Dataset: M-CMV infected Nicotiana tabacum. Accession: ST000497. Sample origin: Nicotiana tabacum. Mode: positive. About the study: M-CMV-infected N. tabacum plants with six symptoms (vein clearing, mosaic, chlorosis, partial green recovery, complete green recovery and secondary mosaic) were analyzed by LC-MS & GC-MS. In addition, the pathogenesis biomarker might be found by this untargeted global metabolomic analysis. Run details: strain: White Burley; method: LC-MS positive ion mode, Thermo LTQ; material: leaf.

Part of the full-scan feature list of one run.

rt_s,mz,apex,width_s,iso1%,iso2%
98,256.2,1.6e4,6,-,-
99,374.3,2.6e4,2,-,-
99,226.2,2.6e4,3,-,-
99,230.1,2.8e4,2,-,-
99,324.3,2.1e4,5,-,-
100,249.2,3.5e4,2,-,-
100,191.1,2.2e4,3,-,-
100,262.2,1.8e4,2,-,-
100,221.1,5.6e4,2,-,-
100,322.3,3.9e4,2,-,-
100,267.2,1.7e4,2,-,-
100,323.5,1.5e4,2,-,-
101,320.1,7.5e4,2,16,-
101,275.3,4.0e4,2,-,-
101,371.3,2.5e4,2,-,-
101,325.3,1.7e4,2,-,-
101,328.1,4.7e4,2,17,-
101,375.3,2.3e4,3,36,-
101,188.1,2.0e4,9,-,-
101,156.2,1.4e4,2,-,-
102,234.0,5.0e4,2,-,-
102,284.2,3.5e4,2,30,-
102,303.5,1.9e4,5,-,-
102,263.2,1.8e4,2,-,-
102,235.2,1.7e4,10,-,-
102,105.1,1.8e4,12,-,-
102,251.2,1.5e4,3,-,-
103,238.1,4.3e4,3,-,-
103,172.1,2.7e4,6,-,-
103,326.2,1.8e4,2,-,-
103,356.2,1.4e4,2,-,-
103,213.0,3.6e4,3,-,-
103,212.1,3.0e4,2,-,-
103,148.0,2.4e4,21,-,-
103,268.1,1.5e4,3,-,-
104,160.3,3.7e4,3,-,-
104,358.2,3.5e4,1,-,-
104,119.1,3.5e4,3,-,-
104,292.1,1.7e4,2,-,-
104,372.3,1.4e4,3,-,-
104,366.1,5.0e4,3,38,-
104,317.3,4.3e4,3,-,-
104,293.0,1.5e4,2,-,-
104,323.2,1.4e4,4,-,-
104,250.2,1.4e4,4,-,-
104,374.2,2.1e4,3,-,-
104,318.5,1.7e4,3,32,-
104,214.1,1.4e4,6,-,-
105,807.6,5.1e4,2,39,16
105,392.1,3.6e4,2,-,-
105,383.3,3.1e4,2,28,-
105,352.2,1.7e4,3,-,-
105,443.3,3.7e4,2,41,24
105,373.2,1.9e4,4,-,-
106,406.5,6.9e4,2,-,-
106,262.1,3.9e4,2,-,-
106,281.3,2.2e4,2,-,-
106,394.5,2.0e4,3,-,-
106,247.2,1.5e4,2,-,-
106,275.2,3.5e4,2,32,-
106,243.2,3.3e4,2,-,-
106,303.5,2.9e4,2,-,-
106,286.3,2.5e4,4,-,-
106,787.7,2.0e4,3,-,-
106,340.3,1.5e4,3,-,-
107,162.2,3.8e4,9,-,-
107,209.2,3.7e4,2,-,-
107,298.1,2.5e4,2,-,-
107,235.3,1.6e4,10,-,-
107,236.0,3.0e4,3,-,-
107,321.3,2.0e4,2,-,-
107,318.1,5.9e4,2,-,-
107,324.9,1.5e4,7,-,-
108,404.3,6.9e4,3,-,-
108,128.1,1.6e4,2,-,-
109,242.1,6.6e4,2,-,-
109,184.1,4.0e4,2,-,-
109,395.2,3.8e4,3,-,-
109,465.5,3.6e4,2,-,-
109,190.1,2.9e4,3,-,-
109,319.1,2.8e4,2,33,-
109,407.4,1.8e4,5,43,-
109,281.1,1.7e4,3,-,-
109,492.2,1.5e4,3,-,-
109,462.0,1.5e4,2,42,-
109,307.2,1.5e4,3,-,-
110,787.7,1.5e4,2,60,-
111,201.0,3.8e4,4,-,-
111,322.9,1.8e4,3,-,-
111,335.3,1.7e4,3,-,-
111,440.7,1.5e4,3,-,-
111,466.5,1.4e4,3,22,-
111,645.6,5.4e4,3,49,15
111,374.2,5.2e4,2,29,14
111,411.1,3.4e4,4,-,-
111,821.6,4.3e4,4,49,20
111,464.3,3.1e4,2,-,-
111,419.6,3.0e4,4,38,-
111,452.3,2.9e4,2,-,-
111,391.2,2.8e4,11,-,-
111,232.1,1.6e4,7,-,-
112,364.2,4.1e4,3,-,-
112,282.2,4.0e4,2,-,-
112,187.1,2.1e4,16,-,-
112,422.3,1.4e4,4,44,-
112,186.1,3.2e4,27,-,-
112,325.2,2.0e4,4,-,-
112,805.6,1.3e4,4,44,-
113,298.1,6.2e4,3,18,14
113,303.4,3.3e4,3,-,-
113,625.5,2.0e4,2,-,-
113,308.2,1.5e4,3,-,-
113,365.1,2.7e4,2,-,-
113,295.9,2.7e4,12,-,-
113,382.3,1.9e4,2,24,24
114,790.7,3.0e4,2,-,-
114,370.3,2.2e4,2,-,-
114,302.3,4.2e4,2,-,-
114,305.1,3.3e4,5,-,-
114,246.2,2.6e4,2,-,-
114,451.2,2.3e4,3,-,-
114,258.1,1.9e4,2,-,-
114,342.4,1.6e4,2,-,-
114,343.2,6.2e4,1,-,-
114,452.1,3.6e4,2,25,20
114,322.4,3.2e4,1,-,-
114,194.2,3.2e4,2,-,-
114,247.0,2.6e4,3,-,-
114,745.2,2.2e4,3,-,-
114,573.5,1.6e4,2,-,-
114,245.2,1.3e4,5,-,-
115,82.2,1.5e4,2,-,-
115,435.3,1.4e4,3,41,-
115,339.1,7.6e4,2,28,15
115,251.2,7.0e4,3,-,-
115,337.1,5.5e4,2,-,-
115,338.1,5.2e4,1,-,-
115,443.8,3.9e4,2,-,-
115,336.1,3.5e4,2,-,-
115,637.5,1.8e4,2,39,-
116,713.9,4.5e4,2,43,-
116,353.1,3.5e4,2,-,-
116,297.1,2.9e4,3,-,-
116,430.0,2.3e4,3,-,-
116,249.1,1.5e4,2,-,-
116,314.0,1.5e4,6,-,-
116,444.1,5.2e4,3,44,24
116,225.2,5.0e4,3,-,-
116,239.1,3.4e4,2,-,-
116,418.1,2.2e4,3,-,-
116,392.2,1.9e4,3,-,-
116,352.4,1.8e4,3,-,-
116,432.3,2.1e4,2,36,-
116,298.2,2.1e4,3,-,-
116,354.1,1.7e4,3,-,-
116,250.1,1.7e4,3,-,-
116,316.1,1.6e4,3,-,-
116,338.4,1.5e4,3,-,-
116,419.3,1.5e4,3,-,-
116,289.2,1.3e4,5,-,-
117,100.0,5.2e4,2,-,-
117,235.2,4.7e4,2,-,-
117,645.7,2.3e4,2,33,11
117,284.1,2.2e4,4,-,-
117,625.6,1.8e4,2,-,-
117,236.1,1.8e4,3,-,-
117,226.2,1.7e4,4,-,-
118,465.6,2.5e4,3,-,-
118,322.5,1.9e4,2,-,-
118,270.1,3.9e4,2,28,-
118,449.2,2.3e4,3,-,-
118,176.1,1.9e4,3,-,-
118,275.3,1.6e4,4,-,-
119,659.6,7.6e4,3,41,8
119,138.1,2.7e4,4,-,-
119,386.2,2.2e4,2,-,-
119,329.3,1.5e4,5,-,-
119,219.1,3.6e4,2,-,-
119,848.6,2.3e4,2,26,-
119,361.3,2.3e4,2,-,-
119,246.1,1.8e4,3,-,-
119,400.0,6.7e4,3,26,-
119,272.2,1.7e4,2,-,-
119,228.1,1.3e4,5,-,-
120,105.0,6.8e4,2,-,-
120,242.3,4.3e4,3,-,-
120,438.0,1.6e4,2,-,-
120,335.1,4.7e4,2,-,-
120,339.2,3.5e4,2,-,-
120,447.8,2.3e4,2,13,-
120,155.0,1.8e4,4,-,-
120,336.3,1.8e4,2,-,-
121,386.2,2.2e4,2,34,-
121,257.1,1.9e4,4,27,-
121,341.9,1.7e4,2,-,-
121,512.2,1.6e4,3,-,-
121,206.1,3.6e4,7,-,-
121,385.0,2.2e4,2,-,-
121,408.1,2.1e4,5,37,-
121,182.0,4.2e4,6,-,-
